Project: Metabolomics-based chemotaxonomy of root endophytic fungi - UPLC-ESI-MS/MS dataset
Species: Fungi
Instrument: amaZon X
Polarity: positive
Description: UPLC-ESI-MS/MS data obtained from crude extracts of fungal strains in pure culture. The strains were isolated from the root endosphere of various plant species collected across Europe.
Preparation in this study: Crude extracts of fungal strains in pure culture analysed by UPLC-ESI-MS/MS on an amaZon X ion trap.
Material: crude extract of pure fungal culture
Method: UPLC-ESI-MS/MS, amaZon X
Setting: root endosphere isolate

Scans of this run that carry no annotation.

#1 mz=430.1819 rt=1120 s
strong (>30%): 309.980
medium (5-30%): 403.183 310.958 402.653 405.952 411.936 402.326 401.914 405.231 383.953 363.928 339.012 239.968 403.742 404.007 191.839 410.989 240.116 406.330 308.973
weak (<5%): 384.772 413.062 367.053 410.465 402.103 409.130 404.426 385.042

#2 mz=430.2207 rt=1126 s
strong (>30%): 310.033
medium (5-30%): 403.137 402.002 383.942 253.954 385.009 412.073 268.017 404.057 408.786 313.173 311.054 239.884 402.360 301.147 372.023 381.925 412.867 366.008
weak (<5%): 212.043 403.671 405.674 254.897 428.272 351.866 407.273 378.709 331.928

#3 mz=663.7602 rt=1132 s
strong (>30%): 607.302 551.257 495.106 608.265
medium (5-30%): 552.213 647.282 496.205 549.106 648.359
weak (<5%): 550.804 633.624 603.835 615.937 646.085 553.956 637.178 336.210 338.179 570.741 553.241 380.023 607.809 644.772 608.621 493.959 459.116 649.027 332.146

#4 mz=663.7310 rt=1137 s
strong (>30%): 607.323 551.186 552.192
medium (5-30%): 495.098 496.117 608.287 644.266 552.468
weak (<5%): 647.297 648.471 608.020 551.575 263.991 336.116 608.749 627.806 647.440 472.428 504.866 549.272 617.179 597.803 354.084 600.179 592.585 541.772 491.366 534.990

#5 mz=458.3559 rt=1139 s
strong (>30%): 338.045 413.046
medium (5-30%): 432.116 431.315 339.054 253.927 412.018 436.680 239.886 430.802 410.978 341.171 240.959 439.027 440.928 434.208 368.866 429.882 409.679 433.129 399.115 394.146 320.034 223.959 430.496 324.991 366.056 437.459

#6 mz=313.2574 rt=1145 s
strong (>30%): 109.084 257.134 294.991 240.147 293.710
medium (5-30%): 222.209 239.152 163.053 149.115 116.928 196.240 123.127 238.868 137.022 151.021 165.115 125.083 258.051 219.083 183.989 127.084
weak (<5%): 111.110 145.095 128.980

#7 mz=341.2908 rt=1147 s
strong (>30%): 285.176 123.084 109.065 111.095 265.104 249.084
medium (5-30%): 150.942 131.053 116.959 286.053 283.074 140.991 247.134 171.991 137.045 177.178 302.930 215.053 229.114 314.302 324.239
weak (<5%): 113.083 248.240 159.078 192.958

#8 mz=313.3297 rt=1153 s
strong (>30%): 109.085 123.097 239.160
medium (5-30%): 163.031 137.158 282.147 187.084 126.053 238.911 215.053 257.267 131.021 103.076 257.054 305.022 296.303 151.083 138.052
weak (<5%): 265.208 201.084 173.142 174.204 240.061

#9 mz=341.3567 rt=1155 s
strong (>30%): 109.140 171.001 165.082 285.088 135.040
medium (5-30%): 248.303 151.084 145.033 163.052 267.177 111.022 267.928 301.828 285.200 110.053 166.990 195.178 201.116 303.240 233.959
weak (<5%): 243.855
